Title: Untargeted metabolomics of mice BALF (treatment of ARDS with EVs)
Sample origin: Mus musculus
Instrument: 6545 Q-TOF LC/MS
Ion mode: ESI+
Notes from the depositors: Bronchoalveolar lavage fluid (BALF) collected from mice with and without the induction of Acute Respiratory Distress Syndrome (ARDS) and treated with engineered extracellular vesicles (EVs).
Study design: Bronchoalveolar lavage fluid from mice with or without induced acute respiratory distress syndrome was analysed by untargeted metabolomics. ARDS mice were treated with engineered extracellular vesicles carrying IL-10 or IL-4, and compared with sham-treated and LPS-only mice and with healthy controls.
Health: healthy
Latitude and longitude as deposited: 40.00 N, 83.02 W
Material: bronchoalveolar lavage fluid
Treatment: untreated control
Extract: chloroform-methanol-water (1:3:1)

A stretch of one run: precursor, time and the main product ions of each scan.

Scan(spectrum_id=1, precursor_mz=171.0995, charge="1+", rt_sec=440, productMz=[77.9419,82.9603,84.9580,89.9622,101.0616,102.9781,116.9316,120.9522,121.0054,121.0551,122.9702,138.9649,148.9599,152.9786], y=[78,619,519,299,201,113,312,865,216,115,715,245,291,999])

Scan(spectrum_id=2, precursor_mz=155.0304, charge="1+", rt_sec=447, productMz=[62.9819,75.0027,76.9974,84.9598,90.9048,90.9795,92.9927,95.0086,106.9459,122.9490,123.0040,124.9630,136.9318,137.0064], y=[82,84,198,258,221,212,486,999,83,110,78,130,172,102])

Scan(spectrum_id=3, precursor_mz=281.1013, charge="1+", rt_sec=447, productMz=[90.9777,123.0439,136.9279,182.9332,198.9307,204.8793,212.9465,216.9413,223.0958,226.9629,230.9122,230.9561,234.8510,281.1011], y=[98,139,186,97,459,69,657,299,98,99,136,390,205,999])

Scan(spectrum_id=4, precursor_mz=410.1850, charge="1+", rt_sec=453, productMz=[202.0151,233.0677,234.0702,259.0886,276.0436,277.0944,278.0966,290.0331,346.8346,351.3792,366.1494,377.1767,378.1859,410.1836], y=[79,187,73,70,85,84,41,131,58,89,52,60,67,999])

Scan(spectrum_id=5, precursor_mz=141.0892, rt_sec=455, productMz=[61.0381,76.9274,108.9551,109.0067,109.0226,109.0782,110.9639,131.9436,141.0878], y=[11,75,413,89,143,10,87,129,999])

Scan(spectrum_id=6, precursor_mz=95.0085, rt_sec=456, productMz=[62.9813,64.9972,74.9990,76.9982,95.0095], y=[37,275,90,231,999])

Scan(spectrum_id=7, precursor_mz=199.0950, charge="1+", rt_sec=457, productMz=[84.9599,102.9407,116.9312,120.9521,123.0788,137.0330,138.9660,150.9621,152.9046,166.9597,180.9238,180.9710,181.0692,199.0937], y=[615,184,164,294,150,310,166,258,282,223,194,221,151,999])

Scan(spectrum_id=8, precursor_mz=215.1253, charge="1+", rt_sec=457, productMz=[84.9594,111.0109,113.0935,121.0514,136.9313,138.9697,140.9190,150.9292,158.9254,160.9400,164.9571,178.9751,182.9709,215.1275], y=[260,102,58,81,491,90,355,80,75,78,65,74,158,999])

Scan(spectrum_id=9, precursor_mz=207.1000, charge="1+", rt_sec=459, productMz=[58.0645,76.9239,84.9600,86.9737,97.9455,114.9665,125.9446,130.9442,135.0805,142.9389,146.9356,156.9719,189.1523,207.0975], y=[356,132,999,226,141,140,150,179,183,180,210,342,302,549])

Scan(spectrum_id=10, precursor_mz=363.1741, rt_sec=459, productMz=[61.0397,191.0728,298.8138,312.9370,313.0932,324.8828,330.9307,331.0023,331.8622,344.8301,344.8753,345.0625,345.6891,363.1774], y=[74,43,57,34,31,62,21,34,35,21,23,21,21,999])

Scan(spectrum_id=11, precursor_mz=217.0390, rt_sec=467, productMz=[84.9612,118.9841,128.9461,153.0223,166.9923,184.9825,185.0033,185.0331,189.0232,198.9408,198.9783,199.0197,199.1721,217.0403], y=[139,6,47,60,48,19,77,46,14,36,35,48,7,999])

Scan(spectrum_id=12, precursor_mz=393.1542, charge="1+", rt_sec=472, productMz=[84.9603,229.0721,247.0878,273.0883,274.8730,310.9435,324.8299,342.8610,347.1631,358.2290,361.1864,375.1565,377.2113,393.1599], y=[268,80,50,155,159,120,90,56,81,171,189,100,184,999])

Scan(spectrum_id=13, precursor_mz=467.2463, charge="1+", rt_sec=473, productMz=[168.9371,271.9112,273.9923,296.1364,305.1559,312.7784,321.1270,332.9422,333.1497,345.7963,354.8044,355.4276,435.2205,467.2469], y=[29,29,40,30,55,26,108,40,30,37,28,67,193,999])

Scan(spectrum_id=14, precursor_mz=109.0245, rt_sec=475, productMz=[76.9277,78.9212,79.0147,80.9499,80.9916,90.9879,100.0054,109.0247], y=[329,52,255,52,58,52,77,999])

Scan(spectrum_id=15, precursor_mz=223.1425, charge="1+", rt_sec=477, productMz=[61.0372,84.9588,95.0481,127.0352,144.9785,149.0677,151.0877,152.9301,159.1165,172.9311,176.9717,180.0258,219.0034,223.1448], y=[116,257,109,280,212,81,118,263,260,290,175,66,165,999])

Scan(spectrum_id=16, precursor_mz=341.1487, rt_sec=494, productMz=[167.0727,191.1542,277.1409,294.8533,308.8201,308.9130,308.9583,309.0051,309.1088,312.8392,313.1774,322.8079,322.8680,332.2874], y=[195,153,831,451,326,999,632,297,195,210,163,190,233,336])

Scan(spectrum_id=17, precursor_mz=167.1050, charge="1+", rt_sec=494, productMz=[81.0690,84.9614,86.9360,88.9523,102.9354,106.9734,106.9914,107.0485,119.0837,120.0788,120.9533,121.0672,134.9413,136.9856], y=[203,555,319,999,252,219,309,145,157,160,747,271,219,697])

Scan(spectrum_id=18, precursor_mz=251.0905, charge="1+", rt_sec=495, productMz=[74.9289,111.0044,123.0817,158.9945,186.9742,190.9431,191.0632,193.0801,198.8756,204.9142,214.9436,234.1496,242.8831,251.0868], y=[340,503,475,556,438,267,424,254,222,514,269,274,510,999])

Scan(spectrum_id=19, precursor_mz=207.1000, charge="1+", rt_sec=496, productMz=[84.9598,100.9903,112.9890,125.9351,128.9862,132.8829,134.9166,143.0144,147.0422,156.9738,156.9913,158.9097,162.8903,175.0305], y=[999,469,986,522,639,307,427,382,451,715,337,250,456,495])

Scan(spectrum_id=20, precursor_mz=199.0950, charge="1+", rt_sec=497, productMz=[79.0551,84.9592,97.0630,104.9580,120.9554,122.9617,124.9448,150.9661,160.0691,162.9353,166.9580,180.9743,192.1370,199.0956], y=[427,999,328,262,952,434,251,594,368,426,805,251,618,693])

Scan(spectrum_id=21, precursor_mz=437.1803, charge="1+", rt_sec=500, productMz=[72.0797,181.0855,209.1647,239.0507,261.0814,339.9312,354.8972,365.1440,372.9795,391.1941,402.7279,409.1754,419.1930,437.1799], y=[34,28,16,24,12,31,22,37,20,112,25,32,38,999])

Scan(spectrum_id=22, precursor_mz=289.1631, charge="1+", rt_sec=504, productMz=[199.0961,217.0191,217.0481,217.1054,217.1858,218.1028,239.0351,252.9048,261.0974,281.1445,289.1623], y=[30,82,6,142,5,29,39,13,196,54,999])

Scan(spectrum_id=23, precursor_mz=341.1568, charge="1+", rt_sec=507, productMz=[111.0051,112.9927,165.0437,197.0786,209.0788,211.1426,235.1288,248.9689,253.1041,253.1425,288.8203,304.8719,323.1529,341.1577], y=[73,88,99,254,67,61,167,60,58,303,67,67,73,999])

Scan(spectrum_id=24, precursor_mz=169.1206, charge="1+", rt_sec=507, productMz=[60.9381,76.9269,84.9622,85.0621,90.9454,104.9271,108.9693,118.9210,119.0070,121.0065,125.0704,136.9305,138.9747,139.9281], y=[205,206,140,321,229,205,255,756,34,188,240,999,72,400])

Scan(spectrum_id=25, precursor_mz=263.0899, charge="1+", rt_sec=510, productMz=[60.0787,84.9575,86.1012,123.0025,154.9491,192.9643,198.9397,198.9589,208.9422,210.9993,213.0833,216.9936,219.0958,263.0890], y=[562,999,251,446,717,386,374,185,903,730,400,213,426,788])

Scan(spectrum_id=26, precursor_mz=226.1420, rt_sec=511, productMz=[165.9579,180.0662,194.1150,194.9390,198.8607,203.0284,207.9409,208.0424,217.0921,226.1422], y=[25,32,163,21,17,36,45,12,9,999])

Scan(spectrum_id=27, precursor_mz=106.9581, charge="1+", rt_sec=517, productMz=[56.9659,59.0064,63.0031,68.9809,69.9539,74.9308,74.9704,75.0021,77.0168,78.9232,79.0516,85.9559,88.9515,89.0180], y=[101,912,33,26,27,999,128,688,222,50,43,40,120,192])

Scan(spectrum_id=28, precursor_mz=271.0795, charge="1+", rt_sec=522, productMz=[100.9874,120.0813,135.0284,135.1184,150.9992,161.0652,179.0610,189.0405,204.9832,215.0814,216.9357,233.0700,249.1171,271.0775], y=[198,165,236,170,418,203,102,201,136,150,248,107,294,999])

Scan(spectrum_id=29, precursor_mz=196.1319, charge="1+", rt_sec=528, productMz=[58.0643,83.0271,84.9597,85.0073,94.0000,102.0170,120.0080,133.9036,136.0735,136.0853,178.0314,185.9317,194.0443], y=[244,99,999,32,327,485,582,275,343,91,352,300,379])

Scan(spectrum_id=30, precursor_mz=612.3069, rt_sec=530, productMz=[331.8538,566.7972,575.3542,604.6827,605.2151,605.4977,606.6832,607.9745,609.2578,609.7634,609.8724,609.9543,610.6954,612.3082], y=[95,118,139,132,100,135,131,135,132,131,145,152,132,999])
